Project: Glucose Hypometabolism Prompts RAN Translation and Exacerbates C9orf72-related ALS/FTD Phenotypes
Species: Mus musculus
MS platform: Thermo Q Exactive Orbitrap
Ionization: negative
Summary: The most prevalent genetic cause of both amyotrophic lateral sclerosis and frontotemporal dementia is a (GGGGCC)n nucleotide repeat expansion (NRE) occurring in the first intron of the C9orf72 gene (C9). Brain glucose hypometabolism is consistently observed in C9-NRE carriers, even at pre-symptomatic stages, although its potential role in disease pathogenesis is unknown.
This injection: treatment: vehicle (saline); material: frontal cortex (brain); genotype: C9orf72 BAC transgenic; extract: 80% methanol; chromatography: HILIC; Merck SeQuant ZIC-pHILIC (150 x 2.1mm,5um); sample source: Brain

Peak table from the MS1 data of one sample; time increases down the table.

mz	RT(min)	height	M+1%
127.004	0.31	5.0e4	-
125.900	0.41	1.7e4	-
128.030	0.50	2.3e4	-
125.900	0.57	2.4e4	-
135.031	0.61	3.3e4	-
125.900	0.66	2.4e4	-
119.030	0.70	2.8e4	-
135.031	0.77	3.2e4	-
127.997	0.79	1.7e4	-
125.900	0.84	2.6e4	-
105.019	0.86	8.4e4	-
119.041	0.95	2.0e4	-
125.900	1.18	2.4e4	-
128.031	1.23	2.4e4	-
119.030	1.23	2.3e4	-
127.004	1.29	4.6e4	-
125.900	1.29	2.6e4	-
119.030	1.41	2.2e4	-
362.961	1.41	1.4e4	-
105.019	1.45	9.0e4	-
127.004	1.45	5.3e4	-
270.942	1.48	1.5e4	-
204.913	1.61	1.5e4	-
127.998	1.64	1.6e4	-
119.030	1.66	2.4e4	-
220.944	1.66	1.7e4	-
196.983	1.66	1.4e4	-
128.030	1.68	2.4e4	-
286.974	1.68	1.6e4	-
125.900	1.77	2.7e4	-
405.222	1.86	1.3e4	-
105.019	1.88	1.0e5	-
125.900	1.88	2.6e4	-
434.266	1.93	2.0e5	25
374.245	1.93	1.3e5	27
376.969	1.95	6.0e4	-
329.047	1.95	2.3e4	-
250.976	1.97	2.3e4	-
105.017	1.97	2.3e4	-
445.199	1.97	2.1e4	-
389.068	1.97	1.5e4	-
127.897	1.97	1.4e4	-
239.060	1.99	1.8e5	-
313.078	1.99	5.7e4	-
226.996	1.99	1.6e4	-
128.031	2.01	1.9e4	-
241.056	2.01	1.8e4	-
247.044	2.01	1.5e4	-
128.030	2.03	2.7e4	-
282.948	2.03	2.0e4	-
369.980	2.05	3.9e4	-
119.030	2.05	2.6e4	-
240.058	2.05	2.0e4	-
425.275	2.05	1.9e4	-
127.004	2.07	5.5e4	-
223.028	2.07	3.4e4	-
211.134	2.07	3.0e4	-
223.134	2.07	2.2e4	-
127.997	2.07	1.6e4	-
191.108	2.10	2.1e4	-
144.038	2.10	1.3e4	-
239.140	2.12	4.8e4	-
253.144	2.12	1.8e4	-
367.233	2.14	2.8e4	-
274.980	2.16	4.9e4	-
195.139	2.16	2.3e4	-
165.041	2.18	1.0e5	-
225.062	2.18	6.0e4	-
233.046	2.20	1.4e5	-
236.096	2.20	5.4e4	-
173.025	2.20	1.4e4	-
383.229	2.22	3.4e4	-
169.834	2.22	3.2e4	-
293.176	2.24	8.6e4	20
176.826	2.24	3.0e4	-
167.837	2.24	2.7e4	-
125.900	2.24	2.6e4	-
193.087	2.24	1.7e4	-
176.984	2.24	1.3e4	-
174.829	2.26	9.2e4	-
166.018	2.26	2.1e4	-
231.160	2.26	1.7e4	-
119.001	2.29	1.8e4	-
269.139	2.31	1.4e4	-
201.150	2.33	3.9e4	-
197.082	2.33	1.5e4	-
244.137	2.33	1.4e4	-
119.030	2.35	2.4e4	-
173.831	2.35	2.2e4	-
149.061	2.35	1.4e4	-
128.030	2.39	2.5e4	-
255.010	2.39	1.7e4	-
187.134	2.41	3.9e4	-
197.852	2.41	2.9e4	-
171.834	2.41	1.7e4	-
213.150	2.44	2.2e4	-
201.077	2.44	1.4e4	-
162.982	2.46	4.6e4	-
125.900	2.46	2.6e4	-
215.129	2.46	2.3e4	-
